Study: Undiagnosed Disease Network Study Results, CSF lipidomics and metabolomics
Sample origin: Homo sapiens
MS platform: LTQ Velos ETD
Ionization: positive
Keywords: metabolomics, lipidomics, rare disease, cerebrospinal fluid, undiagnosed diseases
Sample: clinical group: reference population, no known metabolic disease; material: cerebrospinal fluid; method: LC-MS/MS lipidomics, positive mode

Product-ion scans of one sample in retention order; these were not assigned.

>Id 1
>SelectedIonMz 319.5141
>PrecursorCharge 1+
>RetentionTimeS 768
151.112; 10
219.241; 8
245.168; 8
259.143; 15
261.084; 13
263.206; 12
273.156; 11
283.268; 10
301.319; 100
302.221; 33
//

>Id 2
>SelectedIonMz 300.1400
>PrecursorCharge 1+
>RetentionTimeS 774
207.085; 6
212.086; 9
240.067; 12
242.105; 6
254.181; 23
258.178; 9
265.135; 15
282.272; 56
283.177; 100
284.154; 6
//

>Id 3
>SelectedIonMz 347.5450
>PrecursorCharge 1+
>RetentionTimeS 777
287.082; 23
289.182; 12
291.142; 38
292.229; 11
311.248; 23
312.177; 10
313.276; 15
329.214; 100
330.106; 45
331.251; 23
//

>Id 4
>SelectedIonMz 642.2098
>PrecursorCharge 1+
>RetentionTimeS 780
223.063; 13
237.079; 53
266.998; 11
281.052; 23
285.010; 17
299.060; 12
341.018; 18
355.069; 100
359.028; 12
371.105; 7
//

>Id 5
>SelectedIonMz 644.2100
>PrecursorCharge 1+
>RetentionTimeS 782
223.050; 8
355.156; 6
357.044; 16
371.152; 19
372.209; 11
373.073; 29
447.117; 15
594.080; 9
595.103; 100
609.180; 14
//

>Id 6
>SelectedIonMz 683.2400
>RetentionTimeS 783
339.357; 27
483.400; 18
594.985; 46
623.066; 33
625.147; 32
627.419; 23
664.350; 17
665.370; 100
666.502; 47
674.516; 21
//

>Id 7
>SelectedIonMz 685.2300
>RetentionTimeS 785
429.318; 37
439.482; 39
467.466; 31
597.037; 53
600.141; 50
624.277; 26
625.259; 70
627.435; 62
667.395; 95
668.450; 100
//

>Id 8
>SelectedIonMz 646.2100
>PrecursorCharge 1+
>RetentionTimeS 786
357.207; 10
373.169; 19
374.162; 10
375.144; 17
447.232; 10
449.235; 12
596.435; 20
597.250; 100
611.233; 19
629.522; 20
//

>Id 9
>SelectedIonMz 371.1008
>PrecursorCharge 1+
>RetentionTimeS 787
106.086; 3
149.045; 12
151.042; 3
266.999; 68
268.979; 4
281.051; 11
283.046; 2
285.010; 100
299.061; 6
355.070; 90
//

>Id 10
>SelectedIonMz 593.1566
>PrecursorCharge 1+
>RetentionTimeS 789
163.043; 19
355.099; 100
371.078; 36
489.150; 11
533.509; 14
535.356; 26
574.420; 9
575.436; 31
577.255; 8
585.041; 36
//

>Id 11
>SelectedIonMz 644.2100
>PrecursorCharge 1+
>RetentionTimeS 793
355.081; 14
357.057; 14
371.281; 30
373.169; 24
447.171; 32
594.477; 22
595.216; 100
609.350; 19
626.475; 23
627.427; 40
//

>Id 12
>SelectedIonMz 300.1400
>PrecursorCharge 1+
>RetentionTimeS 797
168.153; 8
225.954; 6
240.045; 9
241.101; 7
258.181; 11
259.164; 8
264.184; 11
265.214; 7
282.211; 39
283.164; 100
//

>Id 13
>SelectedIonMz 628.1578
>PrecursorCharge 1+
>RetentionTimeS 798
133.085; 100
368.010; 35
369.669; 33
371.059; 52
444.228; 32
495.692; 37
569.359; 57
579.755; 34
582.383; 39
610.406; 49
//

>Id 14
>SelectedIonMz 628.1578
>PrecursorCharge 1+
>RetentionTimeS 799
415.292; 25
543.089; 20
566.359; 8
568.407; 10
570.386; 11
579.114; 90
593.115; 37
609.725; 17
610.560; 54
611.340; 100
//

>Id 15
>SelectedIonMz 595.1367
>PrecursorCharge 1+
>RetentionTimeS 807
123.041; 6
123.081; 3
160.943; 3
164.063; 3
164.921; 5
339.325; 100
340.329; 19
401.983; 4
407.202; 4
417.738; 3
//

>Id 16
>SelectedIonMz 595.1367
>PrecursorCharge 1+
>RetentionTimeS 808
339.272; 20
491.124; 7
534.528; 9
535.184; 15
537.145; 26
549.176; 8
576.747; 30
577.488; 100
578.469; 30
586.131; 14
//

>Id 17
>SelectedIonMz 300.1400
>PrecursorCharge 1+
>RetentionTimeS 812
175.065; 5
226.173; 4
240.169; 18
241.015; 10
242.216; 6
258.170; 6
265.207; 4
265.964; 4
282.258; 54
283.146; 100
//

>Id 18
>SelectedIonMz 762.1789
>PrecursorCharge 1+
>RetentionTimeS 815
147.065; 16
149.045; 52
184.073; 7
221.084; 31
281.052; 8
355.071; 6
400.984; 25
415.038; 6
460.950; 37
534.970; 100
//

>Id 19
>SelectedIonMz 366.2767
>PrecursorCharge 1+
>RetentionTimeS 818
120.995; 100
211.221; 35
229.274; 16
280.971; 9
306.147; 9
307.148; 8
309.147; 8
331.351; 9
348.285; 44
349.290; 15
//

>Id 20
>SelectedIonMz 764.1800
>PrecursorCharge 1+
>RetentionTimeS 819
147.066; 38
149.045; 44
165.982; 32
215.965; 29
388.894; 30
519.388; 29
536.969; 100
577.046; 34
609.759; 32
673.917; 32
//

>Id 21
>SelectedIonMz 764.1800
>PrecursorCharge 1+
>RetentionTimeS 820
679.105; 1
713.044; 24
720.079; 1
727.626; 6
729.034; 100
730.112; 2
745.913; 3
746.604; 2
//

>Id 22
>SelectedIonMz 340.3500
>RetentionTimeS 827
111.121; 3
199.256; 3
213.192; 3
227.204; 4
269.294; 4
303.374; 5
304.310; 50
305.319; 48
322.325; 100
323.334; 93
//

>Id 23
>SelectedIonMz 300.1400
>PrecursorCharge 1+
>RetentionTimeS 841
200.059; 4
240.284; 4
243.287; 5
258.202; 6
258.968; 6
265.184; 5
272.041; 4
277.034; 5
282.154; 43
283.117; 100
//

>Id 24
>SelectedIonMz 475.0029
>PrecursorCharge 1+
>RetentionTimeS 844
387.191; 15
415.120; 24
417.085; 27
419.220; 16
429.196; 13
439.172; 16
456.556; 19
457.265; 67
458.948; 100
460.050; 26
//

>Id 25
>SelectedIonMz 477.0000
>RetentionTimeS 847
347.160; 8
389.334; 12
417.171; 16
419.331; 24
433.238; 10
458.407; 9
459.283; 100
460.191; 54
461.016; 14
462.061; 7
//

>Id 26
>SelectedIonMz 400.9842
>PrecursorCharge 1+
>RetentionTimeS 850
299.107; 41
300.214; 100
313.229; 26
341.157; 55
342.996; 39
345.202; 34
357.045; 28
365.181; 24
383.277; 87
384.233; 29
//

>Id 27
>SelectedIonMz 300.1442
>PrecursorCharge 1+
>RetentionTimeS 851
168.206; 5
225.213; 6
239.234; 6
240.218; 7
254.233; 6
255.238; 5
265.119; 6
270.213; 6
282.188; 43
283.189; 100
//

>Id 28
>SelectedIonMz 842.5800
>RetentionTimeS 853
220.174; 32
405.207; 32
463.184; 45
623.380; 36
686.862; 80
728.643; 51
757.026; 46
757.971; 54
774.067; 64
824.380; 100
//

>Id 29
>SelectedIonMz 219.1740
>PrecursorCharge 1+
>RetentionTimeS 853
137.086; 2
147.064; 3
149.097; 2
158.960; 2
159.832; 2
161.029; 4
163.131; 7
177.125; 6
201.136; 10
203.149; 100
//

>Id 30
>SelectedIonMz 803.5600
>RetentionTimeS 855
203.135; 6
204.155; 6
219.176; 100
220.157; 78
221.172; 18
561.224; 4
729.134; 4
730.580; 11
785.516; 15
786.479; 75
//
